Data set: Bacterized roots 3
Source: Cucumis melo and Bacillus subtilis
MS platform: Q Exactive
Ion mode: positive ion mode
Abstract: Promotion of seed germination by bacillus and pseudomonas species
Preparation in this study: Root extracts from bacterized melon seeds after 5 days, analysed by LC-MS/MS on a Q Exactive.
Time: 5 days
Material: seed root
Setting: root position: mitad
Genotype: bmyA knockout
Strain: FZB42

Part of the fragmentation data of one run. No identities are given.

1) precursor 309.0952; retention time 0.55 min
#m/z (Th)	Relative
76.0217	5
77.0252	2
84.0443	3
86.9666	2
142.0179	4
160.0281	3
163.0250	3
179.0470	3
203.0335	13
291.0642	13
297.0564	2
309.0970	100

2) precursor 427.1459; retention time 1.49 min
#m/z (Th)	Relative
107.0489	100
108.0522	35
109.0548	11
129.0307	5
157.0469	61
158.0503	24
159.0513	26
185.0417	11
186.0444	5
187.0460	8
310.0970	4
311.0984	8
321.1045	7
365.1460	4
427.1462	57

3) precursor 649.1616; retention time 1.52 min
#m/z (Th)	Relative
98.9751	33
107.0490	38
116.9853	15
158.9963	100
177.0067	52
215.0226	4
219.0172	31
233.0331	29
237.0292	3
251.0439	4
261.0283	4
275.0432	36
335.0645	34
353.0746	40
441.1058	11
483.1154	18

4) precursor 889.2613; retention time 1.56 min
#m/z (Th)	Relative
91.9141	3
107.0488	24
170.9969	3
193.0013	15
205.0016	3
219.0170	24
237.0274	14
259.0120	3
277.0221	49
295.0327	38
383.0643	100
441.1084	14
459.0800	10
487.1124	8

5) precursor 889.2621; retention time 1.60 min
#m/z (Th)	Relative
107.0490	23
170.9961	8
174.9913	7
189.0068	3
193.0018	15
201.0063	6
205.0015	3
219.0174	33
237.0273	17
239.0225	6
277.0222	46
295.0328	38
383.0644	100
441.1081	15
459.0810	9
487.1126	8

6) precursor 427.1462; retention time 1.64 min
#m/z (Th)	Relative
107.0490	100
108.0523	35
109.0546	11
129.0312	4
157.0470	65
158.0504	25
159.0514	22
185.0415	11
186.0450	5
187.0466	8
311.0991	11
320.1032	4
321.1067	7
427.1468	66

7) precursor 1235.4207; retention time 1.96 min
#m/z (Th)	Relative
107.0491	32
245.0628	69
361.1106	100
369.2502	3
386.2792	4
517.8178	4
629.2037	81
1139.4586	4

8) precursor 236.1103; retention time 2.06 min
#m/z (Th)	Relative
116.0704	23
121.0282	100
159.0650	20

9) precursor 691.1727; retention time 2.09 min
#m/z (Th)	Relative
98.9751	21
107.0490	53
112.9905	10
116.9856	13
131.0013	16
134.9964	4
144.9808	4
149.0122	7
158.9962	28
171.0329	5
173.0118	100
177.0068	20
182.9968	5
191.0223	42
201.0066	60
215.0223	13
219.0171	38
223.0278	4
233.0329	49
247.0487	12
257.0327	67
261.0273	22
265.0365	7
275.0432	56
279.0535	4
293.0534	4
303.0389	5
317.0534	62
331.0690	10
335.0633	8
349.0802	12
377.0749	55
391.0896	8
395.0851	24
483.1138	8
525.1285	15

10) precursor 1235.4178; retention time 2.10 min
#m/z (Th)	Relative
107.0489	38
245.0627	78
361.1099	100
629.2039	82

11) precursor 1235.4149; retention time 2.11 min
#m/z (Th)	Relative
107.0490	31
245.0627	73
361.1101	100
629.2040	80

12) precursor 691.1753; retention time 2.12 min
#m/z (Th)	Relative
91.9149	9
98.9753	17
107.0491	61
107.9700	4
112.9910	8
116.9856	8
131.0014	9
158.9964	36
162.9907	4
173.0120	100
177.0064	21
182.9972	6
191.0222	45
201.0068	67
215.0229	16
217.0875	4
219.0163	52
233.0333	50
247.0491	6
257.0330	68
261.0282	22
265.0392	6
275.0431	55
317.0537	65
331.0696	7
335.0644	7
349.0799	8
377.0757	67
395.0860	25
429.4489	4
450.9465	5
483.1135	7
525.1279	17
568.6469	5

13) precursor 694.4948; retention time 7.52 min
#m/z (Th)	Relative
327.0785	15
383.1401	33
439.2029	57
495.2646	100
551.3272	48
607.3895	61
663.4522	38

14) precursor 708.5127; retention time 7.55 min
#m/z (Th)	Relative
134.9815	8
327.0773	18
383.1402	36
439.2025	59
495.2650	100
551.3278	57
596.4719	8
607.3902	68
663.4529	43

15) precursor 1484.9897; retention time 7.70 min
#m/z (Th)	Relative
86.0964	15
124.9997	7
146.9816	13
184.0731	100
617.4511	7
741.4475	4
778.5373	5
800.5140	4
